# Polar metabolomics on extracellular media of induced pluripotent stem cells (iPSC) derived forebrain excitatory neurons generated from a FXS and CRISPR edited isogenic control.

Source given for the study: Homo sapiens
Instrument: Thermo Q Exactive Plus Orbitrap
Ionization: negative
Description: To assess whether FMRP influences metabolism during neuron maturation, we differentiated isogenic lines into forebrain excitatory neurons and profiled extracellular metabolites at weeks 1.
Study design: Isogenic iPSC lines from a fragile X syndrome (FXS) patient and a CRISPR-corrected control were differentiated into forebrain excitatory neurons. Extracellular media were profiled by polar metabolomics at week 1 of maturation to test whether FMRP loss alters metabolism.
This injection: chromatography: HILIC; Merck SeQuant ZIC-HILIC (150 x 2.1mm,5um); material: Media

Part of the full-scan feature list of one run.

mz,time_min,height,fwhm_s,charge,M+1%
303.081,4.64,6.0e4,20,-,-
165.018,4.64,5.2e4,28,-,-
94.037,4.64,4.0e4,7,-,-
147.019,4.64,3.5e4,6,-,-
243.081,4.64,1.2e5,20,-,-
174.030,4.66,4.9e4,12,-,-
143.070,4.69,6.7e4,19,-,-
201.041,4.69,4.7e4,16,-,-
154.946,4.69,4.6e4,7,-,-
109.051,4.69,4.1e4,7,-,-
117.020,4.71,1.8e5,7,-,-
186.041,4.71,5.0e4,19,-,-
125.071,4.71,4.3e4,7,-,-
163.050,4.71,3.9e4,7,-,-
164.890,4.71,3.6e4,9,-,-
84.950,4.73,1.3e5,16,-,-
144.102,4.73,7.7e4,20,-,-
148.070,4.73,5.6e4,48,-,-
119.048,4.73,5.1e4,26,-,-
146.081,4.73,4.8e4,22,-,-
155.045,4.73,4.5e4,26,-,-
71.012,4.73,4.4e4,29,-,-
92.013,4.73,4.4e4,9,-,-
162.041,4.73,4.2e4,7,-,-
157.086,4.73,4.2e4,13,-,-
279.100,4.73,3.7e4,6,-,-
124.059,4.73,3.5e4,6,-,-
208.097,4.76,1.2e5,209,-,-
88.039,4.76,1.1e5,43,-,-
113.023,4.76,4.9e4,9,-,-
160.087,4.76,4.1e4,6,-,-
106.043,4.78,7.3e4,10,-,-
348.107,4.78,7.1e4,16,1,11
180.041,4.78,6.4e4,29,-,-
256.095,4.78,4.7e4,7,-,-
221.068,4.78,4.3e4,6,-,-
190.036,4.81,1.8e5,19,-,-
281.099,4.81,5.6e4,14,-,-
164.061,4.85,3.2e5,13,-,-
207.080,4.85,5.3e4,11,-,-
149.071,4.85,4.4e4,6,-,-
353.116,4.85,4.2e4,29,-,-
211.082,4.85,4.2e4,7,-,-
199.081,4.85,3.7e4,6,-,-
142.050,4.88,1.2e5,105,-,-
391.126,4.88,1.0e5,25,-,-
165.091,4.88,8.4e4,45,-,-
136.990,4.88,5.6e4,7,-,-
190.081,4.88,5.3e4,14,-,-
168.066,4.88,5.1e4,6,-,-
283.120,4.88,5.1e4,20,-,-
223.108,4.88,4.6e4,4,-,-
241.072,4.88,3.9e4,37,-,-
293.176,4.90,2.3e5,122,-,-
164.050,4.90,2.3e5,7,-,-
164.058,4.90,1.5e5,9,-,-
215.068,4.90,8.1e4,125,-,-
236.093,4.90,7.8e4,36,-,-
215.105,4.90,7.3e4,6,-,-
171.102,4.90,6.2e4,52,-,-
269.104,4.90,5.2e4,24,-,-
236.105,4.90,5.0e4,37,-,-
539.197,4.90,4.6e4,16,-,-
238.040,4.90,3.3e4,6,-,-
514.190,4.91,7.2e4,19,1,20
164.138,4.93,2.5e5,13,-,-
239.140,4.93,1.9e5,187,-,-
375.160,4.93,1.9e5,20,-,-
226.073,4.93,1.5e5,29,-,-
172.051,4.93,1.3e5,41,-,-
164.089,4.93,1.3e5,7,-,-
119.049,4.93,7.2e4,17,-,-
386.074,4.93,6.9e4,13,-,-
243.088,4.93,6.8e4,16,-,-
238.084,4.93,6.7e4,39,-,-
132.867,4.93,6.2e4,13,-,-
115.920,4.93,5.8e4,14,-,-
190.050,4.93,5.8e4,17,-,-
259.095,4.93,4.9e4,26,-,-
290.116,4.93,4.6e4,9,-,-
129.045,4.93,4.5e4,7,-,-
221.093,4.93,4.3e4,3,-,-
285.111,4.93,4.0e4,20,-,-
297.244,4.93,3.9e4,10,-,-
281.992,4.93,3.8e4,4,-,-
277.096,4.93,3.7e4,4,-,-
282.123,4.93,3.7e4,3,-,-
272.116,4.93,3.6e4,7,-,-
353.139,4.93,3.5e4,14,-,-
329.133,4.93,3.5e4,10,-,-
262.094,4.93,3.5e4,16,-,-
385.108,4.93,3.4e4,17,-,-
278.116,4.93,6.8e4,52,-,-
294.111,4.93,6.1e4,17,-,-
276.100,4.93,4.4e4,16,-,-
562.223,4.93,3.2e4,20,-,-
118.065,4.95,1.7e5,20,-,-
112.039,4.95,1.6e5,200,-,-
176.046,4.95,1.5e5,197,-,-
193.072,4.95,1.4e5,43,-,-
205.073,4.95,1.4e5,50,-,-
154.061,4.95,1.4e5,50,-,-
538.194,4.95,1.3e5,16,-,-
101.023,4.95,1.2e5,68,-,-
264.124,4.95,1.2e5,13,1,9
220.084,4.95,1.1e5,17,-,-
149.060,4.95,1.0e5,16,-,-
152.071,4.95,1.0e5,11,-,-
168.081,4.95,9.7e4,13,-,-
232.084,4.95,9.7e4,29,-,-
190.061,4.95,9.1e4,134,-,-
146.046,4.95,6.7e4,13,-,-
222.030,4.95,6.0e4,14,-,-
163.112,4.95,5.6e4,14,-,-
294.179,4.95,5.6e4,46,-,-
408.142,4.95,5.5e4,13,-,-
311.114,4.95,5.1e4,24,-,-
242.068,4.95,5.0e4,21,-,-
121.003,4.95,5.0e4,11,-,-
362.102,4.95,4.7e4,4,-,-
271.120,4.95,4.4e4,21,-,-
271.083,4.95,4.4e4,4,-,-
229.109,4.95,4.3e4,20,-,-
232.120,4.95,4.0e4,16,-,-
356.159,4.95,3.6e4,17,-,-
387.066,4.95,1.2e5,11,1,20
550.150,4.95,7.9e4,12,1,58
675.239,4.95,5.7e4,16,-,-
563.187,4.95,3.5e4,13,-,-
516.199,4.95,3.4e4,16,1,32
196.062,4.97,3.3e5,37,-,-
249.049,4.97,3.1e5,23,1,12
653.257,4.97,2.0e5,11,1,33
142.040,4.97,1.9e5,50,-,-
311.169,4.97,1.6e5,36,1,29
411.102,4.97,1.6e5,13,-,-
178.061,4.97,1.5e5,49,-,-
177.041,4.97,1.4e5,190,-,-
179.057,4.97,1.3e5,44,-,-
213.078,4.97,1.3e5,203,-,-
215.093,4.97,1.2e5,60,-,-
146.060,4.97,1.2e5,17,-,-
115.014,4.97,1.2e5,10,-,-
135.044,4.97,1.1e5,41,-,-
97.003,4.97,1.0e5,10,-,-
94.040,4.97,9.8e4,10,-,-
205.061,4.97,9.8e4,11,-,-
185.111,4.97,9.4e4,203,-,-
141.066,4.97,9.4e4,7,-,-
126.019,4.97,8.7e4,150,-,-
390.124,4.97,8.7e4,13,-,-
265.148,4.97,8.2e4,24,-,-
116.049,4.97,7.1e4,14,-,-
124.039,4.97,7.1e4,6,-,-
126.030,4.97,7.0e4,9,-,-
244.120,4.97,6.8e4,26,-,-
239.068,4.97,6.4e4,7,-,-
195.067,4.97,6.4e4,34,-,-
344.136,4.97,6.3e4,16,-,-
137.071,4.97,6.1e4,6,-,-
537.213,4.97,6.1e4,20,1,25
192.088,4.97,5.9e4,7,-,-
174.092,4.97,5.8e4,9,-,-
254.105,4.97,5.7e4,49,-,-
271.095,4.97,5.7e4,24,-,-
217.084,4.97,5.7e4,9,-,-
401.133,4.97,5.5e4,14,1,15
255.088,4.97,5.3e4,20,-,-
296.127,4.97,5.1e4,17,-,-
260.115,4.97,4.9e4,7,-,-
283.131,4.97,4.9e4,10,-,-
451.134,4.97,4.3e4,13,-,-
239.997,4.97,3.6e4,9,-,-
233.068,4.97,3.6e4,6,-,-
367.128,4.97,3.5e4,10,-,-
385.071,4.98,3.1e5,12,-,-
264.101,4.98,7.7e4,26,-,-
227.068,4.98,7.3e4,17,-,-
267.100,4.98,7.1e4,66,-,-
683.268,4.98,4.8e4,10,-,-
144.081,5.00,3.2e5,14,-,-
513.186,5.00,2.8e5,16,-,-
162.055,5.00,2.3e5,26,-,-
117.020,5.00,2.1e5,18,-,-
72.008,5.00,1.7e5,14,-,-
242.104,5.00,1.4e5,41,-,-
212.057,5.00,1.0e5,46,-,-
149.082,5.00,8.9e4,46,-,-
253.121,5.00,8.4e4,18,-,-
178.073,5.00,8.2e4,20,-,-
227.093,5.00,7.8e4,30,-,-
119.035,5.00,7.5e4,39,-,-
238.002,5.00,7.0e4,17,-,-
215.057,5.00,7.0e4,36,-,-
229.072,5.00,6.9e4,46,-,-
214.109,5.00,6.8e4,62,-,-
238.073,5.00,6.4e4,78,-,-
151.070,5.00,5.9e4,7,-,-
256.084,5.00,5.8e4,22,-,-
254.116,5.00,5.8e4,9,-,-
